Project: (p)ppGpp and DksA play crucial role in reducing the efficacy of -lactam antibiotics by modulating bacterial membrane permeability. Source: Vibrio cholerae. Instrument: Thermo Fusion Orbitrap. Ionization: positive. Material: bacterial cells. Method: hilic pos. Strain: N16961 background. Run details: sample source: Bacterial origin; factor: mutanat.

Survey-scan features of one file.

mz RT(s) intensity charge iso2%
104.0788 926 5.7e3 - -
96.0445 928 5.7e3 - -
176.0929 929 7.0e3 - -
278.9518 933 1.4e4 - -
263.2493 937 9.6e3 - -
142.0863 937 5.9e3 - -
168.1231 938 5.5e3 - -
406.7436 938 5.4e3 - -
294.9294 940 2.6e4 - -
246.7897 942 5.8e3 - -
83.0857 944 8.0e3 - -
180.1594 945 1.5e4 - -
276.2534 945 7.4e3 - -
195.1228 947 1.2e4 - -
352.7619 947 6.8e3 - -
315.2121 947 5.5e3 - -
289.1412 947 5.4e3 - -
98.9755 949 1.6e4 - -
421.3222 949 6.8e3 - -
94.9297 951 7.5e4 - -
139.1482 951 1.4e4 - -
145.1336 954 5.5e3 - -
239.1490 956 6.0e3 - -
270.8105 956 5.4e3 - -
372.3191 958 6.0e3 - -
196.9524 961 1.5e4 - -
372.8300 961 6.7e3 - -
252.8627 961 5.4e3 - -
368.7225 963 6.1e3 - -
485.0734 967 6.0e3 - -
110.0601 967 5.6e3 - -
195.1228 968 1.2e4 - -
376.7879 968 6.6e3 - -
252.9189 968 6.2e3 - -
466.1486 968 5.6e3 - -
351.3299 972 6.3e3 - -
253.2162 972 5.9e3 - -
171.1016 972 5.6e3 - -
199.1329 972 5.5e3 - -
262.9780 974 6.2e3 - -
282.8397 974 5.6e3 - -
286.7765 977 6.5e3 - -
131.1180 983 1.1e4 - -
398.6440 983 5.8e3 - -
118.0686 986 1.0e4 - -
195.1228 988 1.3e4 - -
484.6527 988 5.5e3 - -
235.1904 990 6.4e3 - -
201.1485 990 5.8e3 - -
302.8687 990 5.6e3 - -
110.0601 991 6.5e3 - -
176.0929 991 6.0e3 - -
145.0972 991 5.4e3 - -
388.7201 991 5.4e3 - -
284.7794 993 5.7e3 - -
195.1226 997 1.0e4 - -
108.0809 1000 5.6e3 - -
145.1336 1002 5.5e3 - -
332.8110 1004 5.4e3 - -
190.1074 1006 5.8e3 - -
355.0116 1006 5.4e3 - -
195.1228 1011 1.2e4 - -
173.1172 1011 7.5e3 - -
466.1485 1011 6.6e3 - -
123.0846 1011 5.9e3 - -
188.1281 1011 5.9e3 - -
164.1363 1013 1.1e4 - -
141.0659 1013 6.5e3 - -
320.8402 1013 5.5e3 - -
177.1121 1015 5.8e3 - -
200.0230 1016 8.3e4 1 -
175.1329 1018 1.2e4 - -
235.1904 1022 5.6e3 - -
84.0809 1022 5.4e3 - -
366.7307 1025 5.9e3 - -
253.1799 1025 5.8e3 - -
211.1693 1027 6.8e3 - -
136.0216 1029 3.7e4 - -
138.9195 1029 7.4e3 - -
96.0445 1029 5.6e3 - -
142.0350 1030 1.5e4 - -
289.1412 1030 5.4e3 - -
95.0857 1030 5.3e3 - -
269.2476 1034 6.2e3 - -
392.6576 1034 5.9e3 - -
200.1838 1034 5.6e3 - -
263.2494 1036 1.1e4 - -
234.2428 1038 1.7e4 - -
195.1228 1038 1.2e4 - -
124.0244 1038 8.4e3 - -
239.2006 1038 5.3e3 - -
114.0551 1039 5.9e3 - -
310.8204 1039 5.9e3 - -
72.0445 1039 5.4e3 - -
141.1638 1041 2.1e4 - -
113.0598 1041 6.7e3 - -
611.1849 1041 5.5e3 - -
200.1726 1043 1.2e4 - -
109.1013 1043 8.3e3 - -
209.1536 1043 6.6e3 - -
142.0863 1043 6.0e3 - -
128.1071 1043 5.9e3 - -
256.1908 1046 7.5e3 - -
235.1904 1046 6.5e3 - -
176.0929 1046 5.7e3 - -
151.1118 1048 8.5e3 - -
368.8620 1048 6.5e3 - -
111.1169 1052 2.3e4 - -
239.1490 1052 5.6e3 - -
158.0125 1054 6.1e4 - -
241.2162 1054 1.0e4 - -
122.0601 1054 6.8e3 - -
101.0711 1054 5.8e3 - -
89.0599 1055 1.4e4 - -
266.8392 1055 6.4e3 - -
447.1246 1055 5.9e3 - -
374.6860 1055 5.6e3 - -
159.1016 1055 5.5e3 - -
177.0071 1057 1.6e4 - -
116.0166 1059 1.6e4 - -
466.1486 1059 6.6e3 - -
326.8515 1059 6.3e3 - -
184.0455 1061 2.6e4 - -
376.7880 1061 5.6e3 - -
269.2112 1064 1.0e4 - -
213.1849 1064 9.5e3 - -
145.1336 1064 5.9e3 - -
447.1166 1066 2.3e4 - -
236.1129 1066 6.2e3 - -
168.1231 1066 5.9e3 - -
135.1169 1066 5.5e3 - -
246.7897 1068 5.8e3 - -
195.1228 1070 1.4e4 - -
170.0964 1070 1.3e4 - -
176.0231 1070 1.2e4 - -
223.1693 1070 6.3e3 - -
283.2632 1072 6.4e3 - -
104.0788 1073 6.9e3 - -
239.2006 1073 5.3e3 - -
71.0857 1075 1.6e4 - -
195.9771 1075 7.1e3 - -
143.1067 1079 1.6e4 - -
152.1282 1079 1.4e4 - -
221.1536 1079 8.6e3 - -
348.3110 1079 7.3e3 - -
116.9860 1079 7.0e3 - -
284.8054 1079 5.7e3 - -
458.6290 1079 5.3e3 - -
255.2319 1080 1.4e4 - -
104.0707 1082 1.2e4 - -
207.1744 1082 9.9e3 - -
115.0885 1082 7.3e3 - -
272.2585 1082 6.6e3 - -
227.2006 1084 1.1e4 - -
372.3191 1084 6.0e3 - -
125.0962 1086 1.2e4 - -
219.1744 1086 1.0e4 - -
195.0877 1086 7.7e3 - -
429.0890 1087 8.2e3 - -
305.2516 1091 2.3e4 - -
331.2844 1091 6.6e3 - -
136.0216 1093 4.0e4 - -
107.0704 1093 2.4e4 - -
133.0860 1093 1.4e4 - -
73.0650 1093 1.2e4 - -
144.0656 1093 6.5e3 - -
201.1485 1093 6.0e3 - -
171.1492 1096 5.2e4 - -
153.1274 1096 2.4e4 - -
288.2250 1096 1.5e4 - -
162.0761 1096 7.1e3 - -
129.0911 1096 6.8e3 - -
195.1228 1098 1.2e4 - -
183.1016 1098 9.3e3 - -
226.1590 1098 7.8e3 - -
414.6182 1098 5.6e3 - -
420.3190 1100 3.8e4 - -
155.1431 1100 9.0e3 - -
138.1359 1100 6.2e3 - -
160.0969 1100 5.4e3 - -
141.0911 1102 9.7e3 - -
195.1228 1103 1.1e4 - -
217.2162 1103 9.1e3 - -
287.2217 1105 7.9e4 - -
234.1336 1105 1.0e4 - -
195.0877 1105 7.9e3 - -
484.0763 1105 6.1e3 - -
183.1380 1105 5.9e3 - -
95.0856 1105 5.4e3 - -
371.1014 1107 1.5e4 - -
111.0806 1107 1.1e4 - -
185.1536 1107 1.1e4 - -
202.1074 1107 6.0e3 - -
300.2898 1107 5.7e3 - -
199.1693 1109 7.5e4 - -
79.0214 1109 5.6e4 - -
81.0700 1109 1.6e4 - -
86.0602 1109 9.2e3 - -
84.0445 1109 7.7e3 - -
144.1020 1109 6.1e3 - -
177.0546 1111 6.4e3 - -
138.0550 1111 6.1e3 - -
164.0917 1111 5.7e3 - -
158.9965 1112 1.4e4 - -
127.1118 1112 8.1e3 - -
167.1067 1112 8.0e3 - -
176.0929 1112 6.0e3 - -
195.1380 1112 5.9e3 - -
170.1176 1112 5.8e3 - -
217.1799 1112 5.5e3 - -
137.1325 1114 4.3e4 - -
124.0394 1116 5.2e4 - -
160.0455 1116 7.5e3 - -
163.0390 1116 6.7e3 - -
219.0176 1118 1.4e4 - -
302.8688 1118 6.5e3 - -
139.0754 1119 1.7e4 - -
195.1229 1119 1.5e4 - -
90.0551 1119 1.3e4 - -
159.1128 1119 1.3e4 - -
345.0871 1119 6.2e3 - -
75.0918 1121 1.7e4 - -
217.1071 1123 2.2e4 - -
466.1489 1123 6.0e3 - -
446.1194 1125 3.4e4 - -
466.1396 1125 2.3e4 - -
215.1642 1125 1.1e4 - -
114.0663 1125 8.2e3 - -
98.0602 1125 5.8e3 - -
324.7115 1125 5.7e3 - -
158.0812 1125 5.6e3 - -
75.0554 1127 1.0e4 - -
136.0758 1127 1.0e4 - -
143.0816 1127 5.4e3 - -
155.1067 1128 9.1e3 - -
174.1125 1128 6.8e3 - -
123.1169 1128 6.8e3 - -
218.0336 1130 1.6e4 - -
306.2639 1130 6.8e3 - -
137.1074 1132 6.1e3 - -
366.7307 1132 6.1e3 - -
157.0860 1132 5.9e3 - -
171.1380 1134 1.8e4 - -
125.0710 1134 1.1e4 - -
169.1223 1134 9.8e3 - -
200.1281 1134 7.3e3 - -
87.0442 1134 6.8e3 - -
380.7070 1134 5.9e3 - -
323.2986 1135 6.0e3 - -
134.0812 1137 9.1e3 - -
202.0561 1137 7.4e3 - -
467.1405 1137 6.5e3 - -
485.0735 1137 5.9e3 - -
123.0846 1139 5.6e3 - -
203.2230 1141 6.5e4 - -
483.0760 1141 1.7e4 - -
116.0707 1141 1.6e4 - -
100.0758 1141 1.5e4 - -
469.2771 1141 9.2e3 - -
197.1536 1141 9.2e3 - -
170.1540 1141 5.8e3 - -
132.0656 1142 1.1e4 - -
86.0966 1142 6.1e3 - -
177.1121 1142 6.1e3 - -
118.0864 1144 2.3e4 - -
127.0754 1144 9.1e3 - -
185.1172 1144 7.6e3 - -
171.1016 1146 6.4e3 - -
274.8265 1146 5.6e3 - -
151.0965 1150 2.0e4 - -
153.0910 1150 7.4e3 - -
84.0809 1150 6.5e3 - -
298.2207 1150 6.1e3 - -
131.0816 1153 2.3e4 - -
372.8300 1153 6.3e3 - -
72.0445 1153 5.5e3 - -
194.1176 1155 5.3e4 - -
297.2173 1155 2.7e4 - -
223.1693 1155 5.5e3 - -
195.1229 1157 1.4e4 - -
272.2221 1158 1.4e4 - -
271.2268 1158 1.4e4 - -
229.1435 1158 6.4e3 - -
173.0921 1160 5.4e3 - -
137.0459 1162 2.2e4 - -
375.0794 1162 1.6e4 - -
297.2422 1162 1.0e4 - -
295.2270 1162 7.5e3 - -
123.0554 1164 4.9e4 - -
299.2581 1164 1.7e4 - -
416.2678 1164 1.0e4 - -
460.2940 1164 8.8e3 - -
389.0951 1166 4.0e4 1 -
166.0863 1166 1.8e4 - -
373.1211 1166 1.6e4 - -
226.1802 1166 1.5e4 - -
463.0276 1166 1.4e4 - -
337.2139 1166 6.6e3 - -
403.1107 1167 2.9e4 - -
247.2268 1167 2.4e4 - -
387.1367 1167 1.3e4 - -
477.0433 1167 1.2e4 - -
352.7619 1169 6.2e3 - -
186.1488 1169 5.7e3 - -
332.1623 1173 4.4e4 1 -
169.1336 1173 4.2e4 - -
616.4632 1173 1.9e4 - -
748.5418 1173 1.2e4 - -
212.1645 1173 1.1e4 - -
490.2648 1173 9.4e3 - -
314.2690 1173 8.0e3 - -
177.0546 1173 6.8e3 - -
332.2796 1173 6.6e3 - -
484.2542 1174 6.8e4 1 -
600.4681 1174 6.6e4 1 -
702.5362 1174 5.3e4 1 -
644.4945 1174 5.2e4 1 -
746.5627 1174 3.8e4 1 -
688.5206 1174 3.3e4 - -
329.0052 1174 2.6e4 - -
327.0082 1174 2.5e4 - -
150.1125 1174 2.4e4 - -
732.5469 1174 2.4e4 1 -
818.3596 1174 2.3e4 - -
528.4107 1174 2.2e4 - -
484.3846 1174 2.1e4 - -
790.5887 1174 2.0e4 - -
278.1751 1174 1.9e4 - -
228.1958 1174 1.9e4 - -
440.3584 1174 1.9e4 - -
572.4371 1174 1.8e4 - -
660.4891 1174 1.5e4 - -
267.1720 1174 1.3e4 - -
766.5314 1174 1.3e4 - -
318.8427 1174 1.1e4 - -
330.2640 1174 1.0e4 - -
621.3973 1174 8.3e3 - -
310.2013 1174 8.1e3 - -
331.0023 1174 7.1e3 - -
111.0666 1174 6.2e3 - -
512.4158 1176 8.4e4 1 -
658.5100 1176 8.2e4 1 -
540.4471 1176 7.9e4 1 -
556.4420 1176 7.8e4 1 -
468.3896 1176 7.8e4 1 -
343.2956 1176 7.3e4 - -
584.4734 1176 6.6e4 1 -
628.4995 1176 5.7e4 1 -
432.2381 1176 5.6e4 1 -
424.3633 1176 5.5e4 - -
502.3739 1176 3.5e4 - -
546.4001 1176 3.4e4 1 -
672.5258 1176 3.4e4 - -
415.2117 1176 3.2e4 1 -
590.4265 1176 3.1e4 1 -
634.4524 1176 2.6e4 1 -
346.2773 1176 2.5e4 - -
716.5521 1176 2.3e4 - -
678.4786 1176 2.1e4 - -
238.1802 1176 2.0e4 - -
209.1648 1176 2.0e4 - -
620.4369 1176 1.7e4 - -
576.4108 1176 1.6e4 - -
532.3845 1176 1.6e4 - -
194.1539 1176 1.5e4 - -
288.2534 1176 1.4e4 - -
396.3321 1176 1.4e4 - -
760.5781 1176 1.3e4 - -
403.2327 1176 1.3e4 - -
635.4133 1176 1.3e4 - -
502.2435 1176 1.3e4 - -
664.4635 1176 1.3e4 - -
488.3582 1176 1.2e4 - -
517.3501 1176 1.1e4 - -
577.3713 1176 1.1e4 - -
294.2064 1176 9.3e3 - -
414.3214 1176 9.2e3 - -
679.4396 1176 8.2e3 - -
352.3058 1176 7.5e3 - -
269.2476 1176 6.3e3 - -
173.0822 1176 6.1e3 - -
496.4208 1178 7.7e4 1 -
452.3946 1178 6.6e4 1 -
394.3529 1178 5.8e4 1 -
293.1747 1178 5.6e4 1 -
353.0786 1178 4.6e4 - -
205.0859 1178 4.5e4 - -
408.3685 1178 4.0e4 - -
315.1227 1178 4.0e4 - -
350.3265 1178 3.7e4 1 57
473.2648 1178 3.4e4 - -
307.1904 1178 3.1e4 - -
371.3265 1178 3.1e4 - -
343.1541 1178 3.0e4 - -
380.3371 1178 3.0e4 - -
163.0754 1178 2.7e4 - -
208.1696 1178 2.4e4 - -
360.1807 1178 2.4e4 - -
458.3476 1178 2.3e4 - -
381.1101 1178 2.1e4 - -
